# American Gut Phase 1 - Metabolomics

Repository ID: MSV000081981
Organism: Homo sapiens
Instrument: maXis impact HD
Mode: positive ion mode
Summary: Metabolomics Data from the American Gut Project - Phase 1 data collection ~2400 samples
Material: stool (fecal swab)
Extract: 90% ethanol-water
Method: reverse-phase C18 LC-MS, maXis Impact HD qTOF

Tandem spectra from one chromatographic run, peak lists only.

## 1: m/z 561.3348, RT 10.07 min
559.384 999
559.516 176
515.320 102
262.257 85
559.447 81
125.088 78
264.268 63
546.526 63
422.879 52
516.323 52
195.040 50
528.516 49
402.214 44
441.326 44
168.075 42
295.299 42
513.446 41
311.327 40

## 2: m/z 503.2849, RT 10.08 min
503.282 999
501.419 106
501.330 83
457.265 65
311.285 63
168.057 58
501.375 58
399.252 56
487.313 56
337.095 47
215.090 40
241.106 40
299.147 38
276.190 36
234.224 34
354.975 32

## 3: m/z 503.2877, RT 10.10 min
503.284 999
457.273 222
501.307 91
175.129 72
261.117 69
458.294 64
500.365 64
126.833 62
500.508 54
501.454 54
243.125 49
458.976 49
501.181 49
337.020 47
361.152 47
425.405 47
415.019 44
256.146 42

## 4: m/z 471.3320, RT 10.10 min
471.330 999
337.153 61
468.456 61
469.444 56
139.989 54
467.969 51
455.305 46
468.189 46
157.068 44
430.996 42

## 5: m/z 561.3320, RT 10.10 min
559.384 999
264.271 148
515.318 135
559.504 133
237.114 100
558.478 98
125.084 95
252.273 73
516.142 67
191.184 66
282.282 66
520.047 53
178.080 47
393.121 47
218.113 44
457.283 44
309.333 42
511.106 40

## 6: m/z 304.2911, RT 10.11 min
80.047 999
238.924 614
302.305 557
258.220 471
106.088 442
138.054 371
231.249 357
200.130 271

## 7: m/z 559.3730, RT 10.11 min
124.087 999
515.320 925
557.362 555
516.326 493
196.123 382
557.466 370
390.942 345
457.265 345
479.334 308
101.094 296
106.961 296
470.320 296
133.085 271
445.244 271
494.286 271
380.399 259
433.141 259
477.197 259

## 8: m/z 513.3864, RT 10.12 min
513.392 999
147.042 352
283.181 200
192.904 104
148.045 98
161.060 95
511.402 95
510.228 78
363.182 75
447.267 75
510.391 75
511.316 75
260.164 72
457.341 72
479.940 72
510.429 72
311.169 69
283.253 63

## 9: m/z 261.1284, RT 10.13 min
261.130 999
240.807 149
245.131 67
214.211 49

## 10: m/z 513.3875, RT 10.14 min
513.389 999
147.041 347
99.081 95
510.259 92
428.273 86
511.384 83
147.121 80
510.525 80
256.279 75
333.186 75
378.284 75
338.207 69
495.345 69
510.399 69
469.306 66
283.260 60
284.169 60
457.337 60

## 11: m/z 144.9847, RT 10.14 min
121.966 999
131.962 217
123.966 82
103.955 38

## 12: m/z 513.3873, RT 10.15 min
513.391 999
511.368 238
425.753 166
208.149 155
157.122 150
141.091 145
174.118 135
510.378 119
147.042 109
411.271 104
510.236 104
511.289 104
511.323 104
239.230 98
356.210 98
287.141 88
511.822 88
472.090 83

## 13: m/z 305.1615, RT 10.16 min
305.162 999
303.317 189
259.204 167
188.942 162
285.301 162
91.052 151
275.189 135
80.050 130
137.101 103
121.077 92
303.141 92

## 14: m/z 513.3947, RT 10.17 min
513.388 999
147.040 581
133.023 325
237.214 294
239.151 248
469.814 248
482.264 248
510.228 248
510.393 248
511.243 240
181.167 225
148.052 201
284.274 201
97.066 178
257.083 178
283.178 178
510.549 170
426.410 163

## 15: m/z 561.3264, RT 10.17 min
559.383 999
561.324 950
559.519 192
310.309 76
559.320 72
559.461 58
545.531 57
515.336 52
264.288 49
473.260 47
503.275 43
292.159 40
518.960 38
109.102 37
128.029 37
242.289 37
336.339 37
228.212 35

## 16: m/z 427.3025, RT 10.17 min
427.305 999
365.196 92
175.113 83
87.044 80
201.072 80
199.126 71
159.098 65
205.127 62
387.280 59
425.366 59
425.493 59
381.269 56
325.135 51

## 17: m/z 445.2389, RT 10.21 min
445.243 999
443.342 271
443.302 208
399.238 98
203.102 73
443.226 61
191.110 57
207.138 55
438.249 51
177.164 47
206.970 47
97.100 45
443.202 45
281.086 41

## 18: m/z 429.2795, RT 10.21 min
427.304 999
429.283 576
165.092 128
427.408 96
420.848 91
249.189 89
178.090 76
219.148 74
341.191 64
383.261 64
411.361 64
159.112 57
166.097 57
220.144 49
415.212 49
123.077 47

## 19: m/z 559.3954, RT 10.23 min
515.322 999
203.128 188
98.981 177
543.254 172
133.084 166
269.240 161
226.150 156
457.293 156
235.154 150
419.969 150
411.278 145
291.238 134
155.147 129
514.380 129
87.046 102
227.119 102
556.523 102
327.233 97

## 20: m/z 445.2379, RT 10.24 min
445.240 999
443.313 370
399.246 72
401.254 65
322.136 56
343.423 54
357.190 54
442.443 49
341.196 47
443.061 43
442.366 32
343.206 29

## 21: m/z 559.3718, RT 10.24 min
515.317 999
192.107 544
87.046 417
184.072 417
457.285 405
557.397 405
557.478 367
96.078 329
361.204 316
81.029 303
268.300 278
445.313 278
517.318 278
213.149 266
521.003 253
343.223 240
399.240 240
516.331 215

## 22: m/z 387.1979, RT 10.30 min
387.198 999
341.196 210
385.255 144
283.150 104
173.107 55
227.086 51
355.182 50
385.355 48
385.193 44
299.197 29

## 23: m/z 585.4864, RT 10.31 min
585.480 999
299.208 70
583.401 62
463.025 60
269.129 53
306.165 53
537.484 49
583.360 49
581.912 45
583.299 42
565.983 38
582.301 38
582.518 36
582.865 36
305.241 34
516.321 34
359.221 32
576.625 32

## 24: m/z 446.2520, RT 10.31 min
399.233 999
443.296 833
341.187 653
443.368 435
205.107 384
418.372 372
443.724 359
337.220 333
295.194 269
284.183 243
341.020 230
444.344 218
401.236 205

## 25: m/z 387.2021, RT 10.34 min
387.199 999
385.259 287
342.199 156
385.291 108
330.341 64
349.948 59
217.135 44
341.193 37
385.352 35
86.063 33

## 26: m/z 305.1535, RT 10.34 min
303.304 999
98.981 631
303.145 473

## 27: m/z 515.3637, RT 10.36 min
515.356 999
469.313 67
472.460 63
451.238 55
513.499 54
513.609 54
256.260 48
343.208 42
513.350 40
512.370 36
512.483 34
513.458 34
444.973 33
513.414 33
351.130 31

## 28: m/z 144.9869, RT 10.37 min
121.967 999
131.961 355
122.970 62
122.026 45

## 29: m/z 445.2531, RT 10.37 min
443.297 999
399.238 726
443.334 718
97.065 281
329.326 264
193.195 215
399.060 206
400.242 182
403.373 182
443.248 182
379.297 173
385.315 173
341.190 157

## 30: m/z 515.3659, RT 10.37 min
133.077 999
513.475 704
513.378 659
255.158 613
247.209 591
311.182 568
491.563 568
90.979 545
493.839 522
513.344 500
467.358 454
469.321 432
509.996 432
509.183 409
512.382 409
401.827 386
512.096 386
513.700 386

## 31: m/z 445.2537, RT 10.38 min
443.300 999
443.347 882
399.238 516
443.266 333
91.946 291
443.187 233
161.135 216
156.109 191
442.390 191
400.254 183
190.159 175
283.219 175
443.121 175
299.109 158
403.247 133

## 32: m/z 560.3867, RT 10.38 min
560.394 999
515.320 541
263.245 508
457.279 508
183.142 400
242.926 333
503.104 291
557.354 275
139.072 266
95.088 258
163.106 250
165.165 233
283.270 233
147.117 225
149.131 225
179.033 225
124.089 216
169.124 208

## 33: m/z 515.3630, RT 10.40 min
515.357 999
513.518 70
285.269 68
424.395 64
512.573 48
261.215 46
513.388 46
192.024 44
425.428 42
245.198 38
490.803 36
513.366 34
469.659 32

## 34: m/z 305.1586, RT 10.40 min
305.155 999
303.311 181
238.114 99
303.151 85
80.047 57

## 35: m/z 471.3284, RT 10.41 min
471.328 999
229.063 85
469.205 75
409.173 70
403.722 60
312.160 58
309.107 55
328.807 55
469.307 43

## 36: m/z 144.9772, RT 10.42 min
121.967 999
131.962 292

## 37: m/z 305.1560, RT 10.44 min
91.058 999
130.096 928

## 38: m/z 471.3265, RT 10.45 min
471.326 999
468.459 68
87.047 66
373.180 54
469.322 54
113.130 50
206.085 50
211.080 50
370.236 50
467.227 37

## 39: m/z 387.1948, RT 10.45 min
385.261 999
341.193 525
385.364 320
385.308 295
283.158 186
384.703 186
227.078 147
149.044 135
239.884 128
325.154 115

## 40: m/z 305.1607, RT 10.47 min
305.157 999
303.272 55
303.134 43
303.208 41

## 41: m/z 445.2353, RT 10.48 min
445.241 999
443.339 199
443.297 142
399.238 60
232.130 50
106.969 40
341.189 40
173.093 35
301.254 33
400.207 33
242.783 30

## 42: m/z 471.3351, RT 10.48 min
471.333 999
161.055 74
315.174 74
468.847 74
433.014 70
90.976 58
466.048 51
469.234 49
425.330 46
469.429 46

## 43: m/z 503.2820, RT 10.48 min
503.285 999
500.438 80
501.422 78
501.298 72
89.060 67
157.107 59
193.113 59
500.361 55
335.229 50
343.167 50
271.231 46
458.280 46
307.159 44
437.196 44
431.951 42
400.243 40
415.231 38
501.193 36

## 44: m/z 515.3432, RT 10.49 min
512.504 999
469.319 642
513.401 476
513.524 380
187.024 285
348.032 269
283.261 246
457.557 238
333.248 230
512.247 230
512.346 222
513.334 222
165.055 206
512.436 182
117.092 174
277.144 159
257.263 151

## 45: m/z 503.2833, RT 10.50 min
503.283 999
457.277 232
501.339 94
399.232 41
374.999 40
458.285 40
343.170 38
408.713 37
352.182 34
321.142 32
195.104 31
425.286 31
206.157 25
484.350 25

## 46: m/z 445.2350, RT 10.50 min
445.236 999
443.302 284
443.344 203
399.229 114
442.442 83
420.204 61
356.256 57
218.086 55
90.973 46
341.205 46
342.198 44
400.242 37
442.348 37

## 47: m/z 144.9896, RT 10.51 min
121.968 999
131.963 401
132.966 42

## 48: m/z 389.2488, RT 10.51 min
387.202 999
389.253 136
387.166 99
299.154 61
341.759 61
371.215 61
89.992 55
341.195 55
141.071 35

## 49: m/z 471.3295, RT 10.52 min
471.327 999
427.357 89
422.948 76
468.323 71
347.187 69
124.086 62
469.182 62
469.308 50
468.532 48
382.028 44
427.282 41
468.196 39
